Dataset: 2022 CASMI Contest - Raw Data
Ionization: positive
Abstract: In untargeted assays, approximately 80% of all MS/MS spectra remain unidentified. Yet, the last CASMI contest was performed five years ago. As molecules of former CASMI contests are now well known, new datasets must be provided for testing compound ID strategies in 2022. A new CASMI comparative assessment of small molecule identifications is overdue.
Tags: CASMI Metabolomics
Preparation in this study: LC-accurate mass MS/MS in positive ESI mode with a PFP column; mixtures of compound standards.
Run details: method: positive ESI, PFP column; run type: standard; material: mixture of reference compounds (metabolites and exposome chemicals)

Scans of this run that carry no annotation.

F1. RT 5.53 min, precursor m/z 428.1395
76.0537 | 14; 83.0615 | 13; 109.0449 | 28; 137.0717 | 14; 393.3493 | 16; 410.3055 | 100
